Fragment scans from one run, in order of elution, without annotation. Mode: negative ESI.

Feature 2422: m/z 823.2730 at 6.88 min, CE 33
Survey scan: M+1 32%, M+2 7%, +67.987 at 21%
strong (>30%): 202.079 203.086
medium (5-30%): 145.062 201.070 227.065 309.071

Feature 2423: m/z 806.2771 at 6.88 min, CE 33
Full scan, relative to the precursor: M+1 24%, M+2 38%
strong (>30%): 202.079 203.087
medium (5-30%): 201.072

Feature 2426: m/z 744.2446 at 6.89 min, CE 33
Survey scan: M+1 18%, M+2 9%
strong (>30%): 202.079 203.087
medium (5-30%): 61.989 201.071 230.039

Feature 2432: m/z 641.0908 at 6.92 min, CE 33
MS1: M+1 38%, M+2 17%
strong (>30%): 202.079 203.087 543.056
medium (5-30%): 94.997 173.027 201.071
weak (<5%): 105.018

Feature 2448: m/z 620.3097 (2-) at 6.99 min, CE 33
strong (>30%): 202.079 203.086 620.309
medium (5-30%): 201.071 423.262
weak (<5%): 227.140

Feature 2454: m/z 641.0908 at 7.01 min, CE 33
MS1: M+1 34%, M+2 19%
strong (>30%): 202.079 203.087 543.057
medium (5-30%): 94.997 201.072 641.093
weak (<5%): 96.993 105.018 173.024

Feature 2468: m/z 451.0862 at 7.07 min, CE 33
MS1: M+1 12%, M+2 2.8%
strong (>30%): 78.959 140.012 214.049 451.086
medium (5-30%): 152.996 202.079 203.086

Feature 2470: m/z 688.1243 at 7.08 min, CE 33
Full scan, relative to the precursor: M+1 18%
strong (>30%): 78.959 140.012 202.079 203.087 214.049 688.123
medium (5-30%): 152.996 451.086
weak (<5%): 201.072

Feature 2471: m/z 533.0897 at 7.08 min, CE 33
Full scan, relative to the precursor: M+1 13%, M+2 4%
strong (>30%): 202.079 203.087 214.049
medium (5-30%): 78.959 140.012 152.996 201.071 451.086 473.067
weak (<5%): 214.073 296.053

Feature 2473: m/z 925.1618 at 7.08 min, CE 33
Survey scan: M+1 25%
strong (>30%): 202.079 203.086 214.049
medium (5-30%): 78.959 140.012 201.072 451.088
weak (<5%): 152.996

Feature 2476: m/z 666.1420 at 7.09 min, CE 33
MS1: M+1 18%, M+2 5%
strong (>30%): 202.079 203.086
medium (5-30%): 201.071 214.048
weak (<5%): 451.085

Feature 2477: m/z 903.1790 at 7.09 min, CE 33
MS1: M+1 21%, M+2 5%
strong (>30%): 202.079 203.086
medium (5-30%): 201.070

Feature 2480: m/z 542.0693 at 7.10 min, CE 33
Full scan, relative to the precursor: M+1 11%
strong (>30%): 202.079 203.087
medium (5-30%): 78.959 201.071 214.050 346.055 542.072
weak (<5%): 96.970

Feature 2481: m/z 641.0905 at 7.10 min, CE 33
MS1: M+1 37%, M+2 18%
strong (>30%): 202.079 203.086 543.056
medium (5-30%): 94.997 201.071 641.087
weak (<5%): 173.025 202.103 625.055

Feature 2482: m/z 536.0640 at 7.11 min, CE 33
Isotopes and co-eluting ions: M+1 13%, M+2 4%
strong (>30%): 202.079 203.087
medium (5-30%): 201.071

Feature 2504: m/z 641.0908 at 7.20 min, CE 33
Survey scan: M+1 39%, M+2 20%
strong (>30%): 202.079 203.086
medium (5-30%): 94.997 105.018 201.072 543.057 641.089
weak (<5%): 96.993 173.025

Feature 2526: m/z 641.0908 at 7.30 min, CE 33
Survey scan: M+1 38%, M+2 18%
strong (>30%): 202.079 203.086
medium (5-30%): 94.997 201.071 543.057 641.089

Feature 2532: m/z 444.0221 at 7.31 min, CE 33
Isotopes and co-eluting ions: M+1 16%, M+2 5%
strong (>30%): 202.079 203.087
medium (5-30%): 61.988 168.027 201.071 359.046 444.021

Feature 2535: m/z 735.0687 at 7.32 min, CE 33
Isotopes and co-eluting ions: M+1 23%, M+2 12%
strong (>30%): 168.028 202.079 203.086 359.044 735.069
medium (5-30%): 146.045 201.072 337.062 353.028 550.061
weak (<5%): 102.056 128.035 202.103

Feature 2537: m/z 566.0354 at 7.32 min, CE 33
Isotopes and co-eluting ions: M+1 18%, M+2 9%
strong (>30%): 168.028 202.079 203.087 359.044 566.035
medium (5-30%): 100.040 201.071 375.021

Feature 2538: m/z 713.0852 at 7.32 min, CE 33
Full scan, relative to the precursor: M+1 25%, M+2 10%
strong (>30%): 202.079 203.086 566.036
medium (5-30%): 168.028 201.070 353.028 359.045 375.019 544.043 713.079

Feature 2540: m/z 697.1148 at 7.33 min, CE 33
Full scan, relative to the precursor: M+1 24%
strong (>30%): 202.079 203.087 359.044 550.061
medium (5-30%): 168.028 201.070
weak (<5%): 202.054 202.103

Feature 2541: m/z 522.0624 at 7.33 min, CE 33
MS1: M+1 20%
strong (>30%): 202.079 203.087 353.027 522.061
medium (5-30%): 168.028 201.070 335.018 375.018

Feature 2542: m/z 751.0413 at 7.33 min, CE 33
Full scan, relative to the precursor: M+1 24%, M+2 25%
strong (>30%): 202.079 203.087
medium (5-30%): 146.046 168.028 201.071 353.029 359.046 375.017 566.037 751.043

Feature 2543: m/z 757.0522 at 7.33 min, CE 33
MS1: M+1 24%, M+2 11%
strong (>30%): 168.028 202.079 203.087 359.045 757.057
medium (5-30%): 100.041 201.071 375.017

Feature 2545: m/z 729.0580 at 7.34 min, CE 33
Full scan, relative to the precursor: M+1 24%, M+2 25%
strong (>30%): 202.079 203.086
medium (5-30%): 168.028 201.071 353.026 359.044 375.019 544.046 582.008 729.050
weak (<5%): 244.230

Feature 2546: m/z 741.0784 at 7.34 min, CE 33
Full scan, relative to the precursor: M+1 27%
strong (>30%): 168.028 202.079 203.086 359.045 741.079
medium (5-30%): 100.040 201.071

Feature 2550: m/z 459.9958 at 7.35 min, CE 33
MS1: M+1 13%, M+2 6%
strong (>30%): 168.028 202.079 203.087 359.044
medium (5-30%): 61.988 100.041 201.072 375.023 459.998

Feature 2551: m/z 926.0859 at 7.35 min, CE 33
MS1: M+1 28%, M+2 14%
strong (>30%): 202.079 203.087
medium (5-30%): 146.046 168.028 201.070 359.045
weak (<5%): 353.027

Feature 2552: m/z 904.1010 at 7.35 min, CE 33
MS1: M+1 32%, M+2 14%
strong (>30%): 202.079 203.086
medium (5-30%): 168.028 201.071 359.045
weak (<5%): 353.027 904.098

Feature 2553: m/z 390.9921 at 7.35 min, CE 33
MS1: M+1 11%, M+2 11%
strong (>30%): 202.079 203.086
medium (5-30%): 168.028 184.002 201.072 390.993
weak (<5%): 100.040

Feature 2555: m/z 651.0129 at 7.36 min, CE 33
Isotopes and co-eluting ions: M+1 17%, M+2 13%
strong (>30%): 202.079 203.086
medium (5-30%): 168.028 201.070 359.045 550.062 651.014
weak (<5%): 61.988

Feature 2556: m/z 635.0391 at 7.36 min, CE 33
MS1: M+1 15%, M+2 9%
strong (>30%): 202.079 203.086
medium (5-30%): 61.989 168.028 201.071 253.007 359.048 550.060 635.041

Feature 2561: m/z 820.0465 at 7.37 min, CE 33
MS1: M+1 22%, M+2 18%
strong (>30%): 202.079 203.087
medium (5-30%): 168.029 201.071 353.027 359.045 757.044

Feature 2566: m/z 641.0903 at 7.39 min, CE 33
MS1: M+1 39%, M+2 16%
strong (>30%): 202.079 203.087
medium (5-30%): 94.997 201.071 543.054
weak (<5%): 105.018 561.070

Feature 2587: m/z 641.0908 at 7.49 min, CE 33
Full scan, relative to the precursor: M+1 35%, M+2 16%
strong (>30%): 202.079 203.086
medium (5-30%): 94.997 201.071 543.055 641.092

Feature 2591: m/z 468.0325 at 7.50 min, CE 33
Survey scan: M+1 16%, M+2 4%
strong (>30%): 202.079 203.087
medium (5-30%): 78.959 200.937 201.071 468.033
weak (<5%): 272.958

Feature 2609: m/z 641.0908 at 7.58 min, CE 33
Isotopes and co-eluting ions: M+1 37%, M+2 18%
strong (>30%): 202.079 203.087
medium (5-30%): 94.997 201.072 543.056 641.092
weak (<5%): 173.026

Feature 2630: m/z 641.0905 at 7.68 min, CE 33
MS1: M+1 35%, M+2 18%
strong (>30%): 202.079 203.087 543.056
medium (5-30%): 94.997 201.072 641.091

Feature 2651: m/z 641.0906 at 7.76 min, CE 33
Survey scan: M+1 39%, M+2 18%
strong (>30%): 202.079 203.087
medium (5-30%): 94.997 201.071 543.055 641.091
weak (<5%): 105.017 173.025

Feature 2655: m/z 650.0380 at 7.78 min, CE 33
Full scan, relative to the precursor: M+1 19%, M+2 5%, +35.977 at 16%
strong (>30%): 78.959 202.079 203.087 650.037
medium (5-30%): 180.908 201.071 238.910 262.911 282.040

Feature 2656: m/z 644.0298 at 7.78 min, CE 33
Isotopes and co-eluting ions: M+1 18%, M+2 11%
strong (>30%): 78.959 202.079 203.087 644.030
medium (5-30%): 96.969 201.072 282.039 300.050 393.069 417.970 459.977
weak (<5%): 134.048 232.902 316.925 510.994

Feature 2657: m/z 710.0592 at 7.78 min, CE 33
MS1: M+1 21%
strong (>30%): 78.959 202.079 203.086 650.038
medium (5-30%): 180.908 201.071 238.911 262.913 282.039
weak (<5%): 322.932 401.997

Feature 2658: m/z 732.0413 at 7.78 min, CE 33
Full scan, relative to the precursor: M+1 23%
strong (>30%): 202.079 203.086 732.045
medium (5-30%): 78.959 180.907 201.071 238.911 262.910 672.025
weak (<5%): 650.043

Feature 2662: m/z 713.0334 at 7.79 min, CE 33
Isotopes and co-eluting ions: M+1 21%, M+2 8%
strong (>30%): 202.079 203.087
medium (5-30%): 78.959 201.071 713.035
weak (<5%): 401.995

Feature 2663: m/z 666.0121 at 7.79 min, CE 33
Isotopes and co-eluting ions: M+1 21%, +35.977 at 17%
strong (>30%): 202.079 203.087
medium (5-30%): 78.959 201.071 278.885 666.013

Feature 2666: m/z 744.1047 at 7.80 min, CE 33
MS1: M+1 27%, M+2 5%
strong (>30%): 78.959 202.079 203.086 562.035
medium (5-30%): 96.969 134.047 201.071 429.991 448.004 490.016 684.088
weak (<5%): 211.003 312.948

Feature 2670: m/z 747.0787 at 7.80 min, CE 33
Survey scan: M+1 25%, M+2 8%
strong (>30%): 202.079 203.087
medium (5-30%): 78.959 134.048 201.071 448.003 540.056 562.036 625.031
weak (<5%): 202.054 408.012 429.993

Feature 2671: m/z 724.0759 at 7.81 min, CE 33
strong (>30%): 202.079 203.086 540.056
medium (5-30%): 78.959 134.047 201.071
weak (<5%): 707.076

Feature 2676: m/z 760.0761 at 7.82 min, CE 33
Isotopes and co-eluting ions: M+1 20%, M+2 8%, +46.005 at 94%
strong (>30%): 202.079 203.086
medium (5-30%): 201.070 578.011
weak (<5%): 78.959

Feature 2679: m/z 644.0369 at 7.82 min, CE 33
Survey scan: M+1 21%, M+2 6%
strong (>30%): 202.079 203.086 644.034
medium (5-30%): 78.959 134.047 201.070 312.951 584.020

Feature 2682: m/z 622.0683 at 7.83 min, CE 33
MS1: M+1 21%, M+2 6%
strong (>30%): 202.079 203.086 622.071
medium (5-30%): 78.959 158.925 176.936 201.071 282.039 380.013 604.058

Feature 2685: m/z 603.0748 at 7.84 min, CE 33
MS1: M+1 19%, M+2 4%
strong (>30%): 202.079 203.087 603.072
medium (5-30%): 78.959 96.970 158.925 201.072 282.038 380.013

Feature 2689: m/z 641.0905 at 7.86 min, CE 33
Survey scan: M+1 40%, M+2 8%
strong (>30%): 202.079 203.087 543.057
medium (5-30%): 94.997 173.025 201.071 641.093
weak (<5%): 105.017

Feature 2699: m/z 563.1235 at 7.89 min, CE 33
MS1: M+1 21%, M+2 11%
strong (>30%): 202.079 203.086 563.123
medium (5-30%): 201.072 306.075
weak (<5%): 128.035

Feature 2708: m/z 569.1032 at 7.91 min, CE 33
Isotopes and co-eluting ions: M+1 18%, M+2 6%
strong (>30%): 202.079 203.086
medium (5-30%): 78.959 201.070 509.085
weak (<5%): 450.005

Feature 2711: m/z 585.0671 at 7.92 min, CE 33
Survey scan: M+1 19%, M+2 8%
strong (>30%): 96.960 202.079 203.086 585.065
medium (5-30%): 78.959 201.071

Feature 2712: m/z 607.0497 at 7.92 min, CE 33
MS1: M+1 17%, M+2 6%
strong (>30%): 202.079 203.087
medium (5-30%): 96.960 201.071

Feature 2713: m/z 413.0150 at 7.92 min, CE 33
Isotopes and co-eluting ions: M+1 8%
strong (>30%): 202.079 203.086
medium (5-30%): 78.959 201.071
weak (<5%): 96.960 290.970

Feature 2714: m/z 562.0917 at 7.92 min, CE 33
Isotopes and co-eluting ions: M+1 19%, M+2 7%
strong (>30%): 202.079 203.087 562.094
medium (5-30%): 201.070
weak (<5%): 202.054

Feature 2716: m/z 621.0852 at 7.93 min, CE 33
strong (>30%): 202.079 203.087
medium (5-30%): 78.959 96.970 158.925 201.071 380.015 604.059 621.085
weak (<5%): 282.040

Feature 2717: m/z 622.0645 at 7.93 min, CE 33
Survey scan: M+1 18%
strong (>30%): 202.079 203.087
medium (5-30%): 78.959 158.925 201.071 380.017 622.074
weak (<5%): 282.040

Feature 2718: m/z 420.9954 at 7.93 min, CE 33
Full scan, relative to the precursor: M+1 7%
strong (>30%): 202.079 203.086
medium (5-30%): 201.072

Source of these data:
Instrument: Thermo Orbitrap Exploris 120
Preparation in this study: 25 mg colon homogenized in cold 80% methanol, dried, reconstituted; HILIC (BEH Amide) LC on Orbitrap Exploris 120, negative ESI, m/z 70-1050; pooled QC injected every 10 runs.
Sample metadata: run type: pooled QC; material: Colon; chromatography: HILIC; ACQUITY UPLC BEH Amide (150 x 2.1 mm, 1.7 μm)
Study: The colon tissues from TIGARf/f mice,DSS-induced TIGARf/f mice,TIGARf/fVil1-Cre mice and DSS-induced TIGARf/fVil1-Cre mice
